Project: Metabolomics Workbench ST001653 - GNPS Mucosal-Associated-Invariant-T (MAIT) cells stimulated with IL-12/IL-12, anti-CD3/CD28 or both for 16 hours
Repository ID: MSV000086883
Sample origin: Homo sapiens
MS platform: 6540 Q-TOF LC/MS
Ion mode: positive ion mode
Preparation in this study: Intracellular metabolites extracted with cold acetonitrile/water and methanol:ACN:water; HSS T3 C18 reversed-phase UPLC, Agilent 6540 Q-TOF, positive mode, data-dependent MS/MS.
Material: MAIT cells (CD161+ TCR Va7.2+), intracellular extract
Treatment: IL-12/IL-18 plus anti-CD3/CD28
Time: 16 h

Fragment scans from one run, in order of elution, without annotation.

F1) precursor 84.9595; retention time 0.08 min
LARGE (> 33 %): 71.0806

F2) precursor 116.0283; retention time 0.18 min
LARGE (> 33 %): 62.9804, 70.0649, 70.9423, 71.0472, 72.0785, 72.9363, 72.9854, 74.9311, 88.9799
MEDIUM (8–33 %): 69.9332, 75.0025, 88.9996
SMALL (≤ 8 %): 63.0139, 63.0225, 69.9620, 70.0930, 72.1053, 72.9603, 73.0836, 74.9587

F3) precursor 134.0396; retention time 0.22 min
LARGE (> 33 %): 60.9862, 74.9997, 76.9966, 88.0119, 104.0064
SMALL (≤ 8 %): 61.0125

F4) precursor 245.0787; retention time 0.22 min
LARGE (> 33 %): 128.9428, 129.9003, 144.9165, 204.8311
SMALL (≤ 8 %): 128.9884, 129.9431, 144.9854, 145.0063, 198.0792

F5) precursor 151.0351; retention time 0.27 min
LARGE (> 33 %): 66.0178, 68.9823, 84.9374, 110.0335, 112.0053
MEDIUM (8–33 %): 69.9807, 105.9088, 135.0620
SMALL (≤ 8 %): 66.0400, 69.0252, 70.9813, 84.9821, 89.9524, 104.9574, 112.0338

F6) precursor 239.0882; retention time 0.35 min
LARGE (> 33 %): 164.8736, 192.0487
MEDIUM (8–33 %): 74.9734, 85.0513, 113.9061, 205.1946
SMALL (≤ 8 %): 81.0962, 125.1191, 160.9656, 192.0982

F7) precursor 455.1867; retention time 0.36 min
LARGE (> 33 %): 177.0616, 389.8863, 420.7784, 428.0302, 455.1873
MEDIUM (8–33 %): 84.9640, 171.9477, 300.8121, 301.0892, 351.8718, 363.7669
SMALL (≤ 8 %): 99.1184, 182.8027, 420.8619

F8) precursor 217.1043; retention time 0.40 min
LARGE (> 33 %): 84.9584, 96.9359, 104.9820, 111.0429, 120.9543, 136.8703, 136.9303
MEDIUM (8–33 %): 96.9607, 198.9299, 200.9225
SMALL (≤ 8 %): 75.8852, 84.9930, 85.0117, 111.1016, 136.9887, 200.9663

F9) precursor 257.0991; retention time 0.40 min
LARGE (> 33 %): 198.9327
MEDIUM (8–33 %): 162.9980, 194.9090, 200.9175
SMALL (≤ 8 %): 198.9885, 216.9421

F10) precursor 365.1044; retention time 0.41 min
LARGE (> 33 %): 123.9547, 203.0477, 260.2950, 272.8089, 277.2838, 288.8217, 301.8081, 323.7482, 330.0573
MEDIUM (8–33 %): 212.9226, 229.2288, 301.8922, 325.8551, 330.0748
SMALL (≤ 8 %): 203.1075, 249.9348

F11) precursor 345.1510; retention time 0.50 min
LARGE (> 33 %): 60.9852, 136.0630, 239.0584, 258.8198, 262.8346, 268.8149, 274.3398, 310.8761
MEDIUM (8–33 %): 84.9569, 140.0327, 232.8953, 244.7963, 265.0963, 267.7906, 268.2666, 294.0085, 304.7933, 310.9120
SMALL (≤ 8 %): 61.0197, 136.1146

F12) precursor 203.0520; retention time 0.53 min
LARGE (> 33 %): 70.9781, 84.9579, 90.0421, 138.9606
MEDIUM (8–33 %): 85.0028, 176.9101
SMALL (≤ 8 %): 70.9988, 90.0993, 139.0050

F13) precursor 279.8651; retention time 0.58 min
LARGE (> 33 %): 111.1126, 167.8745, 245.8439
MEDIUM (8–33 %): 135.1260, 143.9948, 162.8322, 190.0368, 245.8875, 267.3043
SMALL (≤ 8 %): 167.9343, 216.9355, 245.9242, 259.2940

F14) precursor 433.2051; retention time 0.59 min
LARGE (> 33 %): 129.9337, 136.0603, 188.9176, 396.7482
MEDIUM (8–33 %): 155.0671, 350.8919, 380.8258, 397.4725, 397.8880, 400.2807, 401.9873, 416.8137
SMALL (≤ 8 %): 136.1184, 179.8950, 188.9973, 400.3836

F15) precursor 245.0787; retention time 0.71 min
LARGE (> 33 %): 157.8963, 172.8634, 209.8681
MEDIUM (8–33 %): 110.9893, 183.8626, 198.9287
SMALL (≤ 8 %): 157.9344, 172.9367, 189.2320, 198.9541, 225.2174, 230.0407

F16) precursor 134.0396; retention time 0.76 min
LARGE (> 33 %): 60.9861, 62.9818, 67.0289, 119.0346
MEDIUM (8–33 %): 61.0102
SMALL (≤ 8 %): 63.0170, 67.0766, 102.1336, 119.0608

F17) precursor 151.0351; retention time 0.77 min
LARGE (> 33 %): 68.9813
MEDIUM (8–33 %): 66.0182, 67.0216, 68.0148, 70.9870, 104.9565, 122.9662
SMALL (≤ 8 %): 60.9877, 66.0638, 68.0583, 69.0170, 69.0339, 71.0106, 104.9659, 125.8987

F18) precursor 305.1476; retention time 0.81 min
LARGE (> 33 %): 128.9939, 139.9998, 145.0241, 155.0107, 183.0399, 185.0370, 185.0551, 228.0975, 258.1327, 259.1405, 261.1359, 262.1375
MEDIUM (8–33 %): 69.0281, 128.0011, 157.0222, 159.0424, 184.8788, 185.0734, 186.0580, 207.2309, 228.1275, 257.1291, 257.7445, 259.1764, 260.1428, 260.2361
SMALL (≤ 8 %): 145.0705, 205.0109, 228.1618, 229.1345, 262.1819, 279.7377, 290.9521

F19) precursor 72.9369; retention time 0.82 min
LARGE (> 33 %): 60.9870
MEDIUM (8–33 %): 62.7355, 63.6482

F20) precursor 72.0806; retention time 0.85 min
LARGE (> 33 %): 72.0814
SMALL (≤ 8 %): 72.1758

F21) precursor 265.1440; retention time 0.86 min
LARGE (> 33 %): 189.0450, 234.0939, 263.1300, 265.1441
MEDIUM (8–33 %): 93.9536, 93.9741, 135.8679, 136.0598, 158.0016, 179.1166, 180.9125, 180.9741, 191.0412, 204.0738, 205.1004, 230.0736, 232.0826, 235.0862, 236.0973, 255.9615
SMALL (≤ 8 %): 150.0220, 189.1219, 189.9121, 202.8901, 203.0544, 222.1139, 223.2004, 230.9967, 232.1535, 234.0126, 234.1460, 234.1589, 255.0611, 262.0911

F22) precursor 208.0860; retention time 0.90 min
LARGE (> 33 %): 70.9791, 81.9500, 135.8685, 149.0146, 149.9065, 167.0253, 177.0237, 177.0435, 178.0424, 179.0389, 189.0422, 204.0531, 206.0529
MEDIUM (8–33 %): 70.9989, 135.8996, 149.0476
SMALL (≤ 8 %): 81.9688, 93.9727, 137.0864, 149.0697, 149.9451, 159.0732, 175.8796, 190.8113

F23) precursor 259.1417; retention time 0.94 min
LARGE (> 33 %): 128.9940, 140.9924, 145.0247, 185.0333, 187.0502
MEDIUM (8–33 %): 155.1564, 156.0141, 157.0253, 207.0986, 233.0508, 259.1389
SMALL (≤ 8 %): 141.0578, 155.1705

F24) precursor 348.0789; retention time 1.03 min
LARGE (> 33 %): 104.1066, 221.0176, 280.0907
MEDIUM (8–33 %): 86.0953, 222.0203
SMALL (≤ 8 %): 60.0782, 86.1195, 105.1086, 169.9662, 198.9731, 199.9748, 221.2632, 223.0224, 281.0926

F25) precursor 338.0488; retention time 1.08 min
LARGE (> 33 %): 280.0871
MEDIUM (8–33 %): 159.1346, 221.0210
SMALL (≤ 8 %): 280.1568

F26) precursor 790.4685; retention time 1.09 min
LARGE (> 33 %): 498.6785, 606.5592, 710.5952
MEDIUM (8–33 %): 146.0009, 150.8735, 272.7986, 432.6948, 434.8553, 487.5097, 605.8973, 672.7017, 673.7850, 732.5100
SMALL (≤ 8 %): 258.8631, 452.2892, 673.8166, 733.8194

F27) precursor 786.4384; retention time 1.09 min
LARGE (> 33 %): 239.1849, 432.6859, 436.6898, 436.7086, 552.5970, 610.5573, 614.6022, 672.5601, 786.4324
MEDIUM (8–33 %): 156.9783, 317.0830, 323.6794, 332.4045, 535.5338, 604.5679, 608.5549, 614.6474, 666.8614, 718.4765, 728.9836, 729.4061, 729.9758
SMALL (≤ 8 %): 555.5731

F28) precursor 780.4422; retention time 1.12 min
LARGE (> 33 %): 80.9462, 138.9052, 196.8658, 254.8178, 256.8189, 428.6842, 430.6952, 432.6901, 433.4891, 546.6049, 550.6019, 606.5697, 608.5665, 662.5275, 664.5306, 666.5200, 722.4821, 724.4776
MEDIUM (8–33 %): 201.9578, 279.1852, 312.7797, 379.4092, 432.8525, 549.3900, 608.8896, 618.2397, 665.1838, 667.2267, 667.5952, 667.6941, 725.7462
SMALL (≤ 8 %): 254.8641, 315.1284, 432.7570, 507.1754, 667.2626

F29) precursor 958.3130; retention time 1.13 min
LARGE (> 33 %): 80.9472, 782.4324, 784.4351
MEDIUM (8–33 %): 82.9431, 121.0667, 447.3066, 457.3820, 606.5738, 667.1099, 722.4701, 780.4291, 784.6025, 784.8834, 807.4991, 860.5317
SMALL (≤ 8 %): 170.9774, 196.8643, 250.0008, 447.3744, 457.4241, 488.7243, 660.8082, 722.5033, 727.5656, 766.3898, 784.5408, 784.6870, 785.0135

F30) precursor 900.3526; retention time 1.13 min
LARGE (> 33 %): 80.9471, 82.9437, 138.9036, 548.5953, 666.5095, 782.4395, 784.4242, 785.4308, 787.1561
MEDIUM (8–33 %): 284.7291, 441.0100, 550.6075, 666.6616, 666.9014, 667.8531, 668.2156, 775.7004, 785.1951, 785.8989, 786.4247, 849.2939
SMALL (≤ 8 %): 80.9866, 548.6397, 600.6438, 611.2183, 751.0148, 784.5115, 792.4440

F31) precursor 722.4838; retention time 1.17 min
LARGE (> 33 %): 80.9470, 138.9045, 254.8201, 256.8197, 372.7349, 430.6938, 488.6564, 490.6508, 548.5989, 606.5675
MEDIUM (8–33 %): 196.8644, 198.8617, 258.0311, 305.9386, 370.7355, 374.7341, 386.9409, 488.5690, 492.8547, 546.6124, 604.5704, 607.0110, 608.5640, 664.5250
SMALL (≤ 8 %): 80.9866, 80.9992, 138.9301, 151.0748, 258.8293, 373.0624, 373.1360, 416.0439, 434.2333, 491.4419, 617.9457, 666.5278

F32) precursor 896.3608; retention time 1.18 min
LARGE (> 33 %): 80.9451, 138.9059, 664.5233, 722.4776, 780.4406, 782.4332
MEDIUM (8–33 %): 374.7508, 433.4692, 601.7685, 662.5260, 720.4567, 776.2144, 778.4431, 778.8311, 781.0369, 781.0826, 783.1569, 783.5766
SMALL (≤ 8 %): 138.9379, 138.9666, 330.0238, 472.6638, 478.5561, 720.5164, 780.5623, 782.9436, 784.1126, 784.4882, 790.1393

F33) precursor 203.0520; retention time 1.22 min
LARGE (> 33 %): 84.0416, 112.1130
MEDIUM (8–33 %): 149.0799
SMALL (≤ 8 %): 84.0740, 86.0945

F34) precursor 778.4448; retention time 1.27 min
LARGE (> 33 %): 80.9469, 428.6947, 488.6539, 546.6090, 548.6084, 604.5673, 664.5235
MEDIUM (8–33 %): 82.9430, 198.8567, 254.8221, 256.8153, 374.7284, 428.9368, 430.6902, 432.0442, 490.6558, 544.6099, 547.5808, 547.6799, 548.0292, 606.7457, 662.5288, 662.8323, 666.0859, 722.4862, 778.4554
SMALL (≤ 8 %): 80.9910, 119.8771, 486.6555, 641.6050, 660.5296, 660.9352, 662.7680, 664.6375, 664.7487, 665.0528

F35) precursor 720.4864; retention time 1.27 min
LARGE (> 33 %): 80.9469, 256.8221, 370.7359, 372.7339, 430.6872, 486.6537, 488.6555, 490.6502, 606.5659
MEDIUM (8–33 %): 254.8206, 314.7726, 370.7129, 373.4252, 430.9875, 431.2235, 432.6914, 546.6182, 552.4120
SMALL (≤ 8 %): 80.9929, 102.9968, 177.0628, 218.0297, 221.1784, 221.9658, 255.0434, 255.2042, 371.7450, 408.2851, 429.8885, 430.1703, 432.7773, 486.7202, 489.0637, 491.0266, 546.7263, 606.6339

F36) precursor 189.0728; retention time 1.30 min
LARGE (> 33 %): 189.0738
MEDIUM (8–33 %): 66.4970, 116.0324, 176.9193, 178.3660
SMALL (≤ 8 %): 116.3511

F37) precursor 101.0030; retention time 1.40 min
LARGE (> 33 %): 60.0808
MEDIUM (8–33 %): 86.0836

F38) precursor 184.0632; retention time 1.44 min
LARGE (> 33 %): 86.0967, 87.0984
MEDIUM (8–33 %): 87.2558, 121.5520
SMALL (≤ 8 %): 86.1381, 88.8452, 179.3750

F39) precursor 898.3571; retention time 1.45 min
LARGE (> 33 %): 82.9430, 666.5331, 782.4418
MEDIUM (8–33 %): 134.0455, 432.6963, 434.8760, 437.0247, 543.8990, 546.6055, 550.6053, 610.5476, 615.9409, 664.5247, 667.3279, 724.4818, 725.6243, 780.4487, 784.4240, 785.4595, 785.8434, 785.9316
SMALL (≤ 8 %): 121.9101, 221.0754, 269.1449, 345.2306, 353.8560, 393.1289, 461.3922, 615.9840, 666.6395, 668.5124, 722.5008, 778.7631, 782.6709, 782.8248, 883.9684

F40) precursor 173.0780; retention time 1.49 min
LARGE (> 33 %): 70.0638
MEDIUM (8–33 %): 60.0548, 96.0438, 116.0720, 156.1373
SMALL (≤ 8 %): 74.0251
